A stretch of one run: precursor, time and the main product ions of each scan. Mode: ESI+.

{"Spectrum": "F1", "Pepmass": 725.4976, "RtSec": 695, "mass_to_charge": [438.2888,467.3131,706.1526,706.4877,706.8215,707.1564,707.4923,707.8256,725.4998], "intensity": [23,17,625,681,432,157,61,15,999]}

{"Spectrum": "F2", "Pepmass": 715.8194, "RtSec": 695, "mass_to_charge": [117.0916,337.1064,351.7262,380.2424,389.2552,437.2806,437.7818,438.2901,438.7877,466.2996,467.3130,467.8125,496.3333,505.3476,525.3536,700.1558,712.8074,715.8216], "intensity": [75,72,52,52,53,59,67,83,57,54,104,63,98,62,63,65,55,999]}

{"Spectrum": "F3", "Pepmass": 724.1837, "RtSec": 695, "mass_to_charge": [117.0915,380.2472,408.2616,409.2654,438.2795,447.2970,467.3104,496.3319,525.3501,563.3768,621.4236,677.4482,679.4626,706.1521,706.4875,706.8226,707.1555,707.4855], "intensity": [33,25,24,34,25,26,45,23,23,29,25,25,28,999,760,441,165,51]}

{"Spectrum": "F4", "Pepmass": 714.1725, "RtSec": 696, "mass_to_charge": [117.0905,337.1133,351.2284,437.2865,495.3331,496.3330,525.3466,525.8590,679.4686,700.1382,700.4871,700.8307,710.8187,711.1487,711.4821,711.8143,712.1475,712.4886], "intensity": [339,246,285,251,201,483,198,201,210,315,282,288,468,986,821,999,397,221]}

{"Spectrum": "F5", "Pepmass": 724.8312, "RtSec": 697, "mass_to_charge": [99.0810,186.1244,313.1977,409.2690,438.2878,447.2920,467.3109,496.3336,505.3347,525.3513,563.3788,621.4265,706.1521,706.4868,706.8204,707.1586,707.4917,724.8267], "intensity": [25,26,31,35,47,47,59,35,29,27,28,28,863,999,491,179,56,941]}

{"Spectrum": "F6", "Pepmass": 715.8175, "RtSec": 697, "mass_to_charge": [351.2297,409.2658,409.7712,438.2859,447.2939,466.3035,467.3116,496.3317,496.8321,524.3489,525.3524,612.4117,621.4213,640.4313,679.4622,700.1351,700.8253,715.8203], "intensity": [71,92,53,102,47,52,106,63,54,44,85,53,49,50,44,51,68,999]}

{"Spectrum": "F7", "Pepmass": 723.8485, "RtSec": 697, "mass_to_charge": [117.0921,175.1338,409.2679,438.7944,447.2939,496.3322,496.8351,505.3367,525.3539,525.8518,554.3732,679.4615,706.1523,706.4872,706.8217,707.1599,707.4933,720.8284], "intensity": [57,57,109,62,68,90,70,72,93,57,51,65,987,999,432,207,63,55]}

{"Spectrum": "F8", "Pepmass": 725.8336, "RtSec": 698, "mass_to_charge": [380.2469,380.7530,389.2546,409.2628,409.7722,438.2885,438.7921,467.3114,496.3340,496.8358,679.4694,706.1512,706.4861,706.8219,707.1567,707.4905,707.8358,725.8336], "intensity": [10,8,10,11,8,12,7,15,13,7,10,216,220,132,56,15,7,999]}

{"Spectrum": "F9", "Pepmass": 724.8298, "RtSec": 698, "mass_to_charge": [380.2466,389.2531,409.2655,438.2904,447.2965,467.3115,467.8152,496.3276,525.3505,525.8545,554.3769,679.4628,706.1524,706.4880,706.8214,707.1578,707.4918,724.8256], "intensity": [49,38,41,60,55,56,65,56,55,41,60,38,673,755,414,158,52,999]}

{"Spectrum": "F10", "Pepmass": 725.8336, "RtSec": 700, "mass_to_charge": [380.2482,389.2530,409.2686,438.2895,438.7913,467.3099,467.8152,496.3302,525.3527,563.3815,621.4189,679.4650,706.1539,706.4866,706.8210,707.1517,707.4875,725.8344], "intensity": [8,8,13,12,8,10,8,11,10,6,7,9,105,118,61,20,11,999]}

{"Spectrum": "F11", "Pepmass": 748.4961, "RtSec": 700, "mass_to_charge": [158.9662,216.9211,267.1219,706.1486,706.4851,706.8195,707.1554,719.8328,724.8301,725.1652,725.4991,725.7020,725.8325,726.1641,726.5027,726.8414,727.1815,744.8417], "intensity": [26,28,36,95,195,154,35,36,84,43,917,25,999,599,403,190,64,60]}

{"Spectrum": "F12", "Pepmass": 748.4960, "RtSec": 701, "mass_to_charge": [132.9901,218.9222,229.1066,706.1494,706.4860,706.8184,707.1558,724.8319,725.1494,725.4998,725.8353,726.1701,726.5027,726.8364,727.1760,744.8477,745.1920,745.5071], "intensity": [21,23,20,121,122,72,28,79,41,999,965,681,342,134,72,40,47,21]}

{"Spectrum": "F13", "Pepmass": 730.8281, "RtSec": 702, "mass_to_charge": [226.9516,700.1487,706.1525,706.4864,706.8226,707.0019,707.1580,707.4888,707.8262,719.4960,719.8412,726.1740,726.4984,726.8428,727.1713,727.5057,727.8301,730.8256], "intensity": [24,24,832,999,746,29,454,71,38,24,23,33,32,53,281,170,56,241]}

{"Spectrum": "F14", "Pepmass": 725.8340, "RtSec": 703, "mass_to_charge": [380.2474,389.2549,409.2671,438.2904,447.2954,467.3102,467.8097,496.3307,496.8335,525.3568,563.3778,621.4189,679.4647,706.1519,706.4866,706.8218,707.1595,725.8337], "intensity": [8,8,13,12,11,8,7,11,7,9,7,8,8,33,32,17,11,999]}

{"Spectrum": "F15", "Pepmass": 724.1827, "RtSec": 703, "mass_to_charge": [117.0919,389.2535,409.2687,438.2898,447.2969,467.3122,467.8125,496.3316,496.8316,505.3379,525.3539,525.8525,554.3729,621.4215,679.4625,706.1523,706.4856,706.8159], "intensity": [435,467,691,999,526,793,474,654,485,509,503,531,466,536,629,984,992,560]}

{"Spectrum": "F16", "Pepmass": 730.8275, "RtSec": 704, "mass_to_charge": [337.1036,467.3099,706.1529,706.4859,706.8199,707.1550,707.4921,707.8195,725.5039,725.8090,726.1792,726.5044,726.8404,727.1678,727.5049,727.8380,728.8104,730.8304], "intensity": [27,24,588,999,626,242,123,56,24,22,22,53,134,417,248,143,26,265]}

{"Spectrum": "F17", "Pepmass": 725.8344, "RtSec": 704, "mass_to_charge": [117.0909,380.2472,389.2508,409.2683,438.2883,447.2969,467.3096,496.3299,505.3402,525.3553,554.3740,563.3768,621.4241,679.4649,706.1533,706.4865,706.8180,725.8339], "intensity": [5,7,7,9,12,8,10,11,6,8,7,5,7,9,15,16,9,999]}

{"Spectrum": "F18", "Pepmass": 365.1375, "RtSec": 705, "mass_to_charge": [90.9776,132.9885,158.9683,160.0327,163.0734,237.1113,243.0975,244.1009,279.1611,307.1510,363.2084,365.1364], "intensity": [92,28,59,25,29,29,118,32,35,31,42,999]}

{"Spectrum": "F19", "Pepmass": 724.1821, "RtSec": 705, "mass_to_charge": [117.0915,351.2255,380.2466,389.2526,409.2670,438.2884,438.7905,447.2937,467.3100,467.8085,496.3309,505.3383,525.3511,554.3739,621.4189,679.4656,706.1525,706.4860], "intensity": [369,342,547,628,669,931,434,593,999,451,705,349,656,539,365,543,596,416]}

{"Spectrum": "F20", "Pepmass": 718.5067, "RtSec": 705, "mass_to_charge": [117.0914,351.2267,380.2464,389.2532,409.2670,409.7720,438.2904,438.7917,447.2932,467.3110,467.8118,496.3302,496.8363,505.3339,525.3503,554.3752,583.3929,715.8163], "intensity": [325,391,534,361,628,352,555,260,596,999,266,718,369,353,434,240,249,258]}

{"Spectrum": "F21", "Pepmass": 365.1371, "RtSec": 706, "mass_to_charge": [90.9775,105.0350,158.9628,163.0010,181.0867,226.9535,243.1021,251.1204,307.1508,363.1827,363.2168,365.1354], "intensity": [124,28,109,28,26,26,71,31,37,28,69,999]}

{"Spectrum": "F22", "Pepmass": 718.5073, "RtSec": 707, "mass_to_charge": [117.0913,351.2265,380.2453,380.7498,389.2530,409.2664,409.7681,438.2872,438.7906,447.2953,467.3104,467.8101,496.3319,496.8345,505.3381,525.3517,554.3723,583.3975], "intensity": [374,324,526,397,478,854,340,999,362,516,973,356,708,328,390,588,514,368]}

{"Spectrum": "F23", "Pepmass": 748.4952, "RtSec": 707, "mass_to_charge": [725.4989,725.8331,726.1680,726.5023,726.8347,727.1678,744.8446,745.1782,745.5167,745.8420], "intensity": [750,999,692,260,92,32,134,88,67,32]}

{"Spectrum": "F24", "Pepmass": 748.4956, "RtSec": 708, "mass_to_charge": [706.4846,725.4984,725.8307,726.1677,726.4990,726.8337,727.1736,744.8451,745.1772,745.5117,745.8527], "intensity": [21,803,999,691,319,140,30,116,99,83,40]}

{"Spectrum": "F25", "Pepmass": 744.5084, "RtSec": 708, "mass_to_charge": [725.4992,725.8337,726.1689,726.4997,726.8387,744.5099], "intensity": [948,999,800,268,73,476]}

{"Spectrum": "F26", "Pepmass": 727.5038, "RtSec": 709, "mass_to_charge": [725.4985,725.8331], "intensity": [802,999]}

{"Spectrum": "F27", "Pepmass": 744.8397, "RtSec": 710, "mass_to_charge": [158.9643,725.4980,725.7590,725.8328,726.1649,726.5017,726.8311,727.1697,744.8436], "intensity": [22,999,22,968,665,314,101,32,515]}

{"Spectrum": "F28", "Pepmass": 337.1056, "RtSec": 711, "mass_to_charge": [81.0719,83.0857,95.0847,115.9639,121.1015,132.9907,135.0014,135.1176,203.0663,277.1374,335.1840,335.2207,337.1053], "intensity": [27,40,32,28,67,29,33,27,35,49,110,40,999]}

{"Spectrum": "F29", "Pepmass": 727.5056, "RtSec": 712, "mass_to_charge": [725.4982,725.8329], "intensity": [806,999]}

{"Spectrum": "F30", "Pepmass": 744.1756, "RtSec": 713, "mass_to_charge": [725.4977,725.8328,726.1666,726.4988,726.8354,740.5089,744.1735], "intensity": [916,999,524,174,55,20,453]}

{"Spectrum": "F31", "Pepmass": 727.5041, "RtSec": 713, "mass_to_charge": [725.4979,725.8326], "intensity": [789,999]}

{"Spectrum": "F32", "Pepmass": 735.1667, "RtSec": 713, "mass_to_charge": [158.9643,175.0338,226.9508,389.2581,408.2569,409.2709,438.2870,447.2963,466.2925,467.3168,467.8046,496.3319,524.3344,525.3477,525.8499,553.3648,719.8314,735.1661], "intensity": [74,65,50,64,119,54,81,82,56,64,57,112,50,71,96,56,65,999]}

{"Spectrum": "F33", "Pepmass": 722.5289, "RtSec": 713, "mass_to_charge": [351.2253,380.2474,389.2516,409.2680,438.2889,438.7888,447.2932,467.3092,467.8131,496.3308,496.8328,505.3378,525.3518,554.3752,554.8762,583.3939,621.4203,679.4642], "intensity": [441,622,594,740,999,430,570,999,431,843,499,431,524,400,367,356,501,673]}

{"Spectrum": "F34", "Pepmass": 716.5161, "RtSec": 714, "mass_to_charge": [117.0914,351.2236,380.2448,389.2535,409.2664,409.7708,438.2898,438.7931,447.2939,467.3091,467.8114,496.3309,496.8301,505.3345,525.3514,525.8512,554.3727,554.8745], "intensity": [364,314,749,589,999,376,881,506,619,964,402,813,461,304,785,376,548,318]}

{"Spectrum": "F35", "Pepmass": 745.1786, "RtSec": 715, "mass_to_charge": [725.4977,725.8338,726.1656,726.5004,726.8340,727.1625,737.5042,745.1799], "intensity": [904,895,529,264,94,30,21,999]}

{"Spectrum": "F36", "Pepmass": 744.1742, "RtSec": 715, "mass_to_charge": [158.9657,409.7681,438.2894,467.8087,496.3319,725.4995,725.8328,726.1680,726.5011,726.8365,737.4942,744.1739], "intensity": [25,21,20,20,37,952,999,605,223,53,24,654]}

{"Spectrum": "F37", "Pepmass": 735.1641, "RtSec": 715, "mass_to_charge": [117.0910,216.9207,226.9510,379.2369,409.2652,409.7616,438.2941,438.7879,447.2954,466.3036,466.8054,467.3099,467.8040,495.3203,496.3322,524.3383,583.3889,735.1666], "intensity": [99,63,72,58,94,56,116,81,101,66,56,65,54,66,87,60,54,999]}

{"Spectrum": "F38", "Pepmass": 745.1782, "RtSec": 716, "mass_to_charge": [409.2657,438.2874,438.7928,467.3156,467.8108,496.3383,496.8327,505.3381,725.4972,725.8338,726.1677,726.5015,726.8364,745.1794], "intensity": [14,21,12,12,12,13,12,11,506,504,296,138,48,999]}

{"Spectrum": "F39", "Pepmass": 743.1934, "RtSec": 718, "mass_to_charge": [226.9522,380.2439,389.2524,438.2873,438.7908,467.3080,496.3224,496.8341,505.3356,525.3562,554.3715,563.3785,725.4973,725.8319,726.1638,726.5004,726.8342,737.5049], "intensity": [85,52,72,81,69,129,64,53,52,66,61,56,999,905,508,235,59,51]}

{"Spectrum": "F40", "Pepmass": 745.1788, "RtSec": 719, "mass_to_charge": [380.2475,389.2484,409.2659,438.2881,438.7897,447.2905,467.3128,496.3295,525.8595,554.3748,679.4617,725.4979,725.8345,726.1658,726.5017,726.8365,737.5030,745.1797], "intensity": [9,7,7,11,7,7,8,9,7,7,10,183,160,98,43,17,8,999]}

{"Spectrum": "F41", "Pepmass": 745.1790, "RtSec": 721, "mass_to_charge": [117.0906,380.2485,389.2521,409.2710,438.2895,438.7868,447.2904,467.3156,496.3316,505.3331,525.3483,621.4179,725.4975,725.8331,726.1656,726.4980,726.8298,745.1791], "intensity": [6,8,6,7,11,6,7,10,7,7,10,5,94,110,64,26,8,999]}

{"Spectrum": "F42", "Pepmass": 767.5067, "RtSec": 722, "mass_to_charge": [158.9657,226.9522,725.4955,725.8313,726.1702,726.5082,744.1625,744.5119,744.8449,745.1780,745.5122,745.8486,746.1857,746.5102,763.8629,764.1823,764.5186,764.8671], "intensity": [45,83,78,102,35,28,31,39,521,999,610,308,120,50,69,88,57,29]}

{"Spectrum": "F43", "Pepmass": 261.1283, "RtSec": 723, "mass_to_charge": [107.0508,133.0983,137.0856,146.0726,147.0834,161.0955,164.1063,177.0915,179.1045,189.0892,220.1681,261.1300], "intensity": [62,74,47,84,68,163,48,47,70,84,48,999]}

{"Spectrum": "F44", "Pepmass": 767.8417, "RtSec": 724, "mass_to_charge": [158.9622,206.8905,216.9194,226.9516,496.8261,725.4935,725.8315,726.1612,744.5007,744.8440,745.1784,745.5101,745.8472,746.1790,746.5217,764.1859,764.5195,764.8610], "intensity": [34,33,58,67,28,52,44,32,47,911,999,742,274,138,65,80,67,101]}

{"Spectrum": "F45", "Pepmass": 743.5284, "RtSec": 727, "mass_to_charge": [158.9623,200.9517,216.9216,226.9512,313.2001,336.9229,380.2470,409.2719,438.2891,467.8112,496.3311,525.3527,554.8722,621.4148,725.4964,725.8271,726.1617,737.5021], "intensity": [373,330,419,660,167,212,226,224,333,172,307,247,180,169,999,925,370,361]}

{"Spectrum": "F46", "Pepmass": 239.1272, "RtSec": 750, "mass_to_charge": [77.0363,97.9710,105.0336,106.0354,107.0862,141.9582,155.9729,156.9714,160.9883,163.0738,168.9239,174.9012,183.9103,186.9346,201.9221,203.9421,204.9463,213.9232], "intensity": [38,41,999,115,36,107,40,37,67,128,68,43,124,71,100,67,71,68]}

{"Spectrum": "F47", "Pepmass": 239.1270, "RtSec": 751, "mass_to_charge": [105.0337,106.0378,131.0012,141.9565,160.9079,160.9414,163.0739,164.0794,165.9048,167.9133,177.9114,183.9102,185.9282,186.9335,195.9090,201.9223,203.9392,215.0232], "intensity": [999,67,43,69,36,42,227,41,71,61,38,188,71,57,42,70,69,98]}

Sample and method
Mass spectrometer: maXis
Dose: medium
Material: swab
Project: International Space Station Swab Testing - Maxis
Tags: International Space Station, ISS, Swabs, Test
Repository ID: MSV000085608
